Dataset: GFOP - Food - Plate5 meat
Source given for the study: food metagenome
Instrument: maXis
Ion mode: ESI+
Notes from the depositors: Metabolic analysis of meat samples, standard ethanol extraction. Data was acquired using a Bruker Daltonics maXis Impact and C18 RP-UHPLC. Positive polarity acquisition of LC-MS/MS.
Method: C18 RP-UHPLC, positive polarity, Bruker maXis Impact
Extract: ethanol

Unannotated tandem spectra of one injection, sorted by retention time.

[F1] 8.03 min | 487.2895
            mz  INTENSITY [%]
-----------------------------
      255.2310            100
      487.2885             70
      484.2780             23
      256.2343             21
      484.7787             19
      238.0947              6
      277.0937              5
      485.2805              5
       89.0614              4
      260.1081              4
      207.0547              3
      216.0795              3
      251.0807              3
      257.2365              3
      282.1222              3
      161.0651              3
      233.0674              3
      174.0721              2
      182.0681              2
      204.0829              2
       87.0453              2
      391.1910              2
      211.2026              2
      365.1434              2
      326.1500              2
      259.0839              2
      109.1027              2
      321.1223              2
      226.0941              2
      370.1690              2
      347.1527              2
      183.0771              2
      374.7149              2
      194.0714              2

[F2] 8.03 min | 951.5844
            mz  INTENSITY [%]
-----------------------------
      951.5845            100
      255.2312             14
      256.2350              7
      283.2629              3
      309.2766              2
      133.0858              2
      257.2388              1
      947.6356              1
      948.6342              1
      177.1125              1
      948.5797              1
       89.0611              1
      155.0703              1
      930.5975              1
      949.5497              1
      284.2634              1

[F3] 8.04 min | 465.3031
            mz  INTENSITY [%]
-----------------------------
      255.2314            100
      462.2647             29
      462.7675             21
      256.2346             20
      251.0789              9
      277.0925              9
      463.2698              8
      182.0710              6
      161.0640              6
      238.0963              6
      260.1110              5
      160.0562              4
      282.1188              4
      216.0810              4
      139.0519              4
       89.0600              3
      304.1307              3
      204.0795              3
      148.0550              3
      207.0535              3
      133.0867              3
      321.1227              3
      233.0695              3
       99.0450              2
      183.0776              2
      109.1011              2
       95.0876              2
      348.1606              2
      225.0885              2
      257.2357              2
      194.0728              2
      326.1480              2
      374.2163              2
      357.1660              2
       69.0357              2
      405.1441              2

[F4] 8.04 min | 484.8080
            mz  INTENSITY [%]
-----------------------------
      255.2312            100
      256.2340             26
      133.0867              6
      321.1182              6
      182.0727              5
      260.1146              5
      251.0784              5
       87.0439              5
       83.0527              4
      303.1420              4
      238.0968              4
      148.0563              4
      255.1936              4
      216.0807              4
       99.0436              4
       89.0602              4

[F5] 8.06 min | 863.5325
            mz  INTENSITY [%]
-----------------------------
      863.5314            100
      255.2311              7
      283.2631              5
      256.2347              5
      309.2777              2
      133.0856              2
      284.2659              1
      257.2380              1
      177.1125              1
      603.5336              1
       89.0603              1
      860.0046              1

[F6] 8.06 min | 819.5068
            mz  INTENSITY [%]
-----------------------------
      819.5057            100
      283.2625              5
      255.2314              5
      256.2349              3
      133.0859              1
      284.2653              1
      309.2778              1
      184.0733              1
      257.2365              1
      177.1117              1
       89.0608              1
      815.9830              1

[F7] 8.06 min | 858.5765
            mz  INTENSITY [%]
-----------------------------
      255.2313            100
      283.2627             23
      256.2342             17
      133.0862             11
      858.5764              8
      309.2781              5
      177.1119              5
      841.5490              4
      284.2654              4
       89.0610              4
      155.0704              4
      855.0175              3
      854.5121              3
      842.5530              2
      855.5168              2
      257.2358              2
      199.0960              2
      287.1474              2
      111.0441              2
      331.1746              1
       87.0447              1
      310.2821              1
      349.1823              1
       99.0454              1
      299.2583              1
      221.1393              1
      243.1226              1
      283.1731              1
      175.0977              1
      603.5320              1
      305.1596              1

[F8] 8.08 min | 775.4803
            mz  INTENSITY [%]
-----------------------------
      775.4792            100
      283.2623             10
      255.2315              3
      284.2674              2
      133.0860              2
      256.2352              2
      184.0728              2
      309.2783              2
      771.9564              1
      772.4575              1
      177.1117              1
       89.0609              1
      387.2874              1
      773.4515              1
      257.2380              1
      773.9594              1

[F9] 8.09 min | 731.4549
            mz  INTENSITY [%]
-----------------------------
      731.4540            100
      184.0731             12
      283.2626              9
      284.2663              2
      309.2792              2
      133.0862              2
      255.2311              1
      256.2349              1
      727.9286              1
      728.4315              1
      185.0775              1
      729.4334              1
      177.1122              1
      171.1361              1
       89.0596              1
      729.9316              1
      199.1693              1

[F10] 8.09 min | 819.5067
            mz  INTENSITY [%]
-----------------------------
      819.5038            100
      283.2624             74
      255.2312             30
      309.2780             27
      133.0862             18
      284.2667             16
      184.0727             13
      815.9830             10
       89.0603              8
      256.2355              7
      177.1114              7
      816.4849              7
      310.2802              6
      481.2604              4
      525.2855              3
      816.9805              3
      817.4814              3
      437.2378              3
      817.9797              3
      227.2001              3
      815.4813              3
      375.1995              3
      287.1473              2
      155.0693              2
      569.3106              2
      393.2093              2
      419.2285              2
      801.5548              2
      463.2485              2
      131.0704              2
      221.1380              2
      175.0980              2
      349.1821              2
       87.0483              2
      243.1219              2
      331.1760              1

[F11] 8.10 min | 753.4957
            mz  INTENSITY [%]
-----------------------------
      283.2626            100
      255.2311             90
      184.0727             52
      133.0860             19
      284.2659             19
      256.2342             17
      309.2792             17
      749.9456             12
      361.2739             10
       89.0607              9
      750.4443              9
      751.4420              7
      177.1116              6
      751.9409              5
      750.9487              4
      171.1364              4
      155.0692              4
      111.0449              4
      310.2794              3
      481.2619              3
      375.1994              3
      331.1734              3
      199.1705              3
      392.2932              3
      525.2863              3
      199.0966              3
      362.2784              3
      287.1479              2
      437.2343              2
      419.2242              2
      285.2679              2
      131.0715              2
      227.1988              2
      137.0582              2
      175.0971              2
      569.3096              2

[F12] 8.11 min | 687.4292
            mz  INTENSITY [%]
-----------------------------
      687.4278            100
      283.2628             16
      309.2785              7
      133.0862              3
      284.2664              3
       89.0605              2
      310.2822              2
      683.9056              2
      684.4059              1
      177.1122              1
      199.1689              1
      171.1388              1
      685.4062              1
      256.2346              1
      255.2308              1
      331.1754              1
      685.9079              1
      437.2350              1
      137.0600              1
      375.2051              1
      155.0698              1
      287.1464              1
      111.0440              1

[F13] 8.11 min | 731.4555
            mz  INTENSITY [%]
-----------------------------
      731.4526            100
      184.0732             94
      283.2626             57
      133.0863             10
      309.2780             10
      284.2654             10
      727.9343              6
      185.0765              5
      729.4311              5
      728.4321              5
       89.0610              4
      177.1117              4
      729.9332              3
      310.2814              2
      255.2332              2
      199.1690              2
      331.1736              2
      437.2368              2
      171.1371              2
      481.2593              2
      728.9368              2
      227.1983              2
      256.2353              1
      243.1213              1
      287.1470              1
       95.0863              1
      124.9987              1
      137.0590              1
      569.3151              1
      339.2858              1
      727.4215              1
      111.0438              1
      199.0948              1
      375.2001              1
      239.2386              1
      283.1726              1

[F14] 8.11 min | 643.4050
            mz  INTENSITY [%]
-----------------------------
      643.4020            100
      309.2785             26
      283.2623             19
      133.0859              9
      310.2815              5
       89.0610              5
      284.2665              5
      177.1126              3
      640.3778              2
      639.8826              2
      265.2511              1
      199.1689              1
      171.1379              1
       87.0445              1
      255.2312              1
      137.0596              1
      525.2925              1
      311.2858              1
      131.0689              1
       95.0864              1
      134.0871              1
      287.1466              1
      195.1244              1
      256.2346              1
      331.1748              1
      121.1012              1
      640.8738              1
      437.2389              1
      393.2120              1
      111.0431              1
      305.1561              1
      239.2374              1
      375.1955              1
      247.2419              1
      613.3465              1
      481.2635              1

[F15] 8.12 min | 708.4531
            mz  INTENSITY [%]
-----------------------------
      283.2627            100
      705.4154             22
      284.2668             19
      309.2785             19
      255.2316             19
      133.0859             18
      705.9176             17
      706.4228             10
       89.0606              9
      177.1106              7
      310.2807              4
      155.0690              4
      199.1691              4
      184.0727              4
      331.1749              3
      256.2347              3
      171.1393              3
      706.9218              3
      111.0451              3
      243.1221              3
      437.2374              3
      375.2014              3
      481.2631              2
      287.1501              2
      285.2661              2
      239.2368              2
      706.7440              2
       87.0454              2
      283.1736              2
      199.0958              2
      419.2216              2
      261.1299              2
      393.2131              2
      175.0956              2
      137.0593              2
      134.0892              2

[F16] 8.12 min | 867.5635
            mz  INTENSITY [%]
-----------------------------
      867.5642            100
      309.2785             32
      255.2315             11
      864.5357              8
      133.0862              8
      256.2349              6
      310.2815              6
      863.5337              6
      177.1117              3
      865.5415              3
       89.0597              3
      525.2863              3
      569.3121              2
      481.2622              2
      437.2352              2
      349.1837              2
      283.2613              2
      393.2093              1
      257.2398              1
      604.5358              1
      311.2859              1
      375.2030              1
      613.4294              1
      603.5353              1
      131.0691              1
      613.3376              1
      831.9997              1
      265.2521              1
      657.4518              1
      305.1611              1
      287.1500              1
      864.0156              1
      261.1317              1
      284.2658              1
      175.0977              1
      605.5468              1

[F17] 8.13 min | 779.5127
            mz  INTENSITY [%]
-----------------------------
      779.5132            100
      184.0735              9
      255.2322              6
      256.2355              5
      309.2793              4
      387.2890              2
      283.2635              1
      133.0865              1
      257.2390              1
      776.4828              1
      310.2819              1
       89.0608              1
      775.4742              1
      284.2679              1
      177.1103              1
      777.4940              1

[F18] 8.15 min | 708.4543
            mz  INTENSITY [%]
-----------------------------
      283.2634            100
      255.2314             47
      284.2664             21
      309.2775             19
      705.4186             18
      133.0868             17
      705.9222             14
       89.0603              8
      177.1126              7
      706.4201              7
      227.1996              5
      310.2804              4
      437.2354              4
      184.0740              4
      287.1488              4
      706.9224              3
      111.0428              2
      243.1206              2
      331.1722              2
      481.2663              2
       87.0458              2
      155.0718              2
      199.0967              2
      706.7437              2
      256.2340              2
      305.1564              2
      283.1732              2
      375.2034              2
      285.2696              2
      199.1698              2
      175.0966              2
      137.0581              2
      393.2110              2
      239.2371              2
      217.1057              1
      239.1464              1

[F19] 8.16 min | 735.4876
            mz  INTENSITY [%]
-----------------------------
      735.4877            100
      184.0736             13
      255.2324              4
      309.2801              3
      256.2356              3
      185.0766              2
      732.4587              1
      257.2373              1
      133.0859              1
      283.2637              1
      310.2841              1
      733.4686              1

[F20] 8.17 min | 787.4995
            mz  INTENSITY [%]
-----------------------------
      184.0736            100
      309.2791             61
      310.2829             14
      133.0863             12
      784.4662             10
      784.9660              9
      784.5868              7
      185.0768              6
      177.1130              5
      785.4694              5
      785.5898              5
       89.0607              4
      283.2626              3
      437.2359              2
      481.2617              2
      311.2879              2
      785.9673              2
      265.2527              2
      331.1778              2
      287.1493              2
      375.2025              2
      605.5517              2
      525.2875              2
      125.0002              2
      137.0599              1
      155.0692              1
      419.2283              1
      393.2111              1
      243.1213              1
      603.5390              1
      221.1384              1
      305.1550              1
       87.0460              1
      463.2564              1
      261.1309              1

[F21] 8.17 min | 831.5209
            mz  INTENSITY [%]
-----------------------------
      309.2791            100
      310.2822             25
      133.0865             19
      828.4908             15
      828.9952             14
      829.4943              9
      177.1128              8
       89.0607              6
      525.2896              4
      829.9975              4
      481.2623              3
      311.2853              3
      569.3171              3
      419.2305              3
      265.2525              3
      437.2370              3
      375.2003              2
      287.1487              2
      331.1763              2
      243.1227              2
      393.2104              2
      305.1583              2
      463.2550              2
      569.4043              2
      155.0699              2
      175.0974              2
      137.0606              2
      199.0968              2
      261.1301              2
      221.1407              1
      349.1842              1
      353.3060              1
      613.3411              1
       87.0451              1
      134.0900              1
      131.0700              1

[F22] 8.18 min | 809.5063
            mz  INTENSITY [%]
-----------------------------
      309.2792            100
      310.2828             24
      133.0861             17
      806.9818             14
      806.4786             14
      255.2321             13
      807.4808              8
      177.1126              8
       89.0610              8
      184.0736              6
      807.9825              4
      265.2526              3
      481.2633              3
      525.2897              3
      437.2362              2
      331.1734              2
      243.1215              2
      311.2890              2
      155.0705              2
      131.0710              2
      375.2002              2
      569.3160              2
      393.2106              2
      463.2551              2
      287.1464              2
      137.0608              2
      175.0981              2
      111.0449              2
      419.2266              2
      305.1565              2
      199.0963              2
      353.3062              1
      283.2624              1
      261.1333              1
      221.1379              1
      349.1842              1

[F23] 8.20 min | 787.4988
            mz  INTENSITY [%]
-----------------------------
      184.0737            100
      309.2797             83
      310.2828             18
      784.4684             14
      133.0865             13
      784.9705             13
      784.5851              7
      185.0760              6
      785.4678              6
       89.0609              5
      785.5912              5
      177.1136              5
      311.2861              3
      265.2526              3
      481.2638              3
      525.2919              2
      785.9726              2
      375.2020              2
      287.1479              2
      243.1257              2
      437.2351              2
      131.0703              2
      155.0705              2
      419.2290              2
      331.1753              2
      605.5510              2
       87.0458              2
      199.0957              1
      305.1579              1
      569.3199              1
      349.1862              1
      261.1342              1
      393.2113              1
      137.0597              1
      221.1380              1
      603.5352              1

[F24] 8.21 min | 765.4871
            mz  INTENSITY [%]
-----------------------------
      309.2802            100
      184.0743             34
      310.2837             22
      762.4547             17
      133.0862             15
      762.9562             12
      763.4552              7
       89.0610              6
      177.1125              6
      255.2336              5
      265.2541              4
      185.0764              3
      311.2867              3
      763.9594              3
      437.2400              3
      481.2644              3
      287.1492              2
      111.0450              2
      331.1772              2
      375.2014              2
      243.1246              2
      419.2290              2
      525.2870              2
      305.1615              2
      137.0607              2
      155.0712              2
      393.2155              2
       87.0456              2
      247.2430              2
      349.1854              2
      175.0972              2
      131.0704              1
      199.0966              1
      239.1504              1
      135.1179              1
      266.2567              1

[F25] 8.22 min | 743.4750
            mz  INTENSITY [%]
-----------------------------
      184.0743            100
      309.2803             85
      310.2846             21
      740.4418             16
      133.0870             14
      740.9427             12
      603.5381             10
      741.4449              6
      177.1134              6
      185.0776              5
       89.0613              5
      604.5435              5
      265.2529              5
      605.5541              4
      311.2862              3
      375.2029              3
      437.2366              3
      287.1479              2
      331.1772              2
      741.9432              2
      243.1228              2
      199.0973              2
      481.2610              2
      419.2300              2
      137.0623              2
      155.0712              2
       87.0452              2
      525.2927              1
      125.0007              1
      283.2641              1
      134.0899              1
      111.0455              1
      149.1328              1
      261.1322              1
      135.1155              1
      113.0608              1

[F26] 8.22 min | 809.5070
            mz  INTENSITY [%]
-----------------------------
      309.2804            100
      310.2838             23
      806.4838             16
      133.0867             16
      806.9835             15
      807.4866              7
      184.0732              7
      177.1129              7
       89.0612              6
      807.9861              4
      265.2522              3
      481.2624              3
      311.2876              3
      525.2907              3
      437.2382              2
      463.2573              2
      287.1501              2
      419.2269              2
      375.2025              2
      349.1866              2
      247.2435              2
      393.2110              2
      135.1170              2
      331.1753              2
      243.1233              2
      155.0702              1
      569.3152              1
       87.0458              1
      305.1575              1
      199.0995              1
      353.3061              1
      137.0610              1
      657.4557              1
      261.1322              1
      798.5029              1
      613.4302              1

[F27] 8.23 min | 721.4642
            mz  INTENSITY [%]
-----------------------------
      309.2801            100
      184.0743             27
      310.2834             22
      718.4276             19
      133.0864             15
      718.9299             12
      719.4310              8
       89.0612              7
      177.1128              6
      265.2540              5
      311.2859              3
      481.2651              3
      331.1758              3
      437.2370              3
      185.0764              3
      255.2338              3
      155.0715              2
      375.2056              2
      247.2443              2
      287.1476              2
      137.0603              2
      239.1504              2
      719.9352              2
       87.0457              2
      243.1238              2
      199.0949              2
      131.0708              2
      135.1174              2
      283.2661              2
      121.1022              1
      283.1768              1
      349.1867              1
      111.0459              1
      393.2136              1
      261.1323              1
       95.0503              1

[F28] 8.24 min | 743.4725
            mz  INTENSITY [%]
-----------------------------
      184.0745            100
      309.2808             81
      310.2848             18
      740.4433             14
      740.9457             12
      133.0869             11
      603.5386              9
      741.4455              6
       89.0614              6
      185.0778              5
      177.1130              4
      265.2549              4
      604.5418              4
      605.5527              3
      311.2892              3
      437.2410              2
      287.1511              2
      741.9490              2
      375.2027              2
      124.9999              2
       95.0859              2
      481.2643              2
      393.2098              2
      135.1175              2
      247.2426              2
      243.1228              1
      121.1025              1
      331.1778              1
      109.1027              1
       86.0977              1
      349.1856              1
      419.2299              1
      305.1584              1
      199.0980              1
      221.1402              1
      111.0454              1

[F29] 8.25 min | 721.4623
            mz  INTENSITY [%]
-----------------------------
      309.2809            100
      184.0750             23
      310.2846             22
      718.4294             18
      133.0868             16
      718.9315             15
      719.4349              7
      177.1137              6
       89.0614              6
      265.2555              4
      719.9348              3
      135.1176              3
      311.2902              3
      287.1501              3
      331.1758              3
      243.1246              3
      437.2395              2
      375.2028              2
      393.2125              2
      121.1033              2
      185.0769              2
      247.2434              2
      155.0716              2
      199.0989              2
      481.2604              2
      419.2328              2
      137.0622              2
       87.0452              2
       95.0511              1
      525.2907              1
       95.0879              1
      149.1326              1
      217.1083              1
      131.0729              1
      111.0447              1
      349.1811              1

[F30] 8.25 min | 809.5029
            mz  INTENSITY [%]
-----------------------------
      309.2807            100
      809.4912             95
      310.2844             23
      806.9860             14
      806.4810             14
      133.0868             13
      184.0748             10
      807.4863              7
       89.0610              5
      177.1125              4
      311.2905              4
      807.9877              3
      481.2654              3
      437.2379              3
      171.1388              3
      331.1772              3
      265.2523              3
      393.2109              3
      525.2928              3
      349.1849              2
      375.2040              2
      287.1525              2
      745.5104              2
      701.4871              2
      569.3174              2
      305.1580              2
      261.1304              1
      155.0707              1
      806.5706              1
      247.2449              1
      419.2318              1
      463.2561              1
      131.0701              1
      121.1011              1
      657.4555              1
      175.0984              1
